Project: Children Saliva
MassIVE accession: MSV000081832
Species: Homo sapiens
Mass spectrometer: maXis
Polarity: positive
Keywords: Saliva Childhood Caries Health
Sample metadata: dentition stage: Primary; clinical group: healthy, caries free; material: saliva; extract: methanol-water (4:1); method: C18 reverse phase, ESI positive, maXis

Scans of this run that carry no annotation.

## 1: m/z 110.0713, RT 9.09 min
90.5081;22.2
110.0724;100.0

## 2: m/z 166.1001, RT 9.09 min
165.1111;33.5
166.0599;28.1
166.1007;100.0
166.3178;5.0

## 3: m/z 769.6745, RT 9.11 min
162.9737;8.9
164.9845;17.4
173.1012;9.0
178.9998;16.9
179.9982;15.9
180.9782;13.8
182.0074;8.6
194.9954;10.8
196.9833;10.6
200.0795;8.6
210.9893;18.4
228.9996;9.0
267.0892;8.5
490.3785;8.5
520.2457;9.6
639.3936;8.3
767.7893;8.2
769.6747;100.0

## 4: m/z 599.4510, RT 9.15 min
113.1385;25.8
177.1649;26.2
178.9957;37.1
223.2385;24.7
228.9981;36.0
241.2086;25.1
249.0820;60.0
255.2355;26.5
281.1371;28.0
291.2072;25.1
317.3199;27.3
329.1715;24.0
356.2288;27.3
362.1877;32.7
531.4069;100.0
531.4705;26.2
532.3949;28.7
553.3967;28.0

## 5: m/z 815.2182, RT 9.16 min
221.0830;18.2
239.0957;21.3
266.9980;10.9
281.0523;27.0
282.0520;9.5
299.0643;28.9
300.0642;9.9
341.0241;6.5
355.0698;100.0
356.0687;29.7
357.0704;17.0
415.0361;8.8
429.0882;9.1
503.1074;7.1
504.1045;11.5
505.0981;8.2
577.1234;13.8
578.1154;6.5

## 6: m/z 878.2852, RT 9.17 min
148.0638;5.2
173.1154;6.1
281.0491;6.3
283.0488;6.2
297.0775;4.9
310.2633;6.1
342.0210;6.3
348.1353;5.5
355.0687;18.8
361.2670;4.9
371.0989;11.5
431.1161;7.5
446.1131;13.1
489.0749;7.7
583.3962;5.9
584.1561;5.5
809.6682;5.7
878.2731;100.0

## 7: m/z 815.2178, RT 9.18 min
221.0877;13.1
225.0392;11.4
239.0943;22.1
281.0547;17.5
285.0081;14.3
299.0634;47.4
341.0257;13.3
355.0672;100.0
356.0728;38.6
357.0690;26.0
359.0269;15.8
369.1195;12.5
400.9812;16.9
415.0363;12.9
429.0846;11.7
503.0990;26.2
504.1211;11.6
770.6878;12.9

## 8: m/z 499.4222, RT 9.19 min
83.0731;27.8
83.0873;40.1
102.9843;69.2
111.1125;22.5
120.9919;100.0
121.9985;37.6
125.1418;35.2
126.1432;28.6
290.1849;20.3
313.2289;42.0
420.4256;19.8
463.4779;20.3
475.3621;21.4
475.3923;19.8
479.4308;22.5
482.4536;23.1
497.4456;19.8
499.4219;92.3

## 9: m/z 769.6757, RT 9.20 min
82.9366;4.4
117.0946;5.4
133.0819;3.4
164.9871;7.5
176.9757;4.8
179.0002;13.1
179.9975;4.2
194.9952;6.5
207.0334;5.0
213.0011;3.5
229.0001;6.2
233.1810;5.5
237.0466;4.6
437.2740;3.8
493.2647;3.9
597.4009;3.9
767.6965;3.8
769.6724;100.0

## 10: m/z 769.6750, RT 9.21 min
163.0718;6.0
164.9847;9.4
179.0002;24.1
181.0001;10.8
194.9939;14.2
197.0072;12.2
210.9908;5.6
214.9844;6.3
222.0291;5.8
229.0088;10.9
254.9722;6.0
267.0824;9.8
281.1006;5.6
437.2785;5.6
475.3244;5.5
515.3546;5.5
722.4714;7.6
769.6725;100.0

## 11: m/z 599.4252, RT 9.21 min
123.0120;31.2
123.1155;32.3
179.0036;43.6
195.0049;27.3
199.9802;29.4
214.9899;36.2
232.0116;27.7
263.0945;34.0
281.1047;29.8
397.2025;29.8
413.2341;29.4
469.2786;48.6
471.2996;46.8
472.3016;28.7
525.3486;56.0
527.3704;100.0
528.4605;26.9
584.4049;52.8

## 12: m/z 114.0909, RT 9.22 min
87.0661;10.9
114.0918;100.0
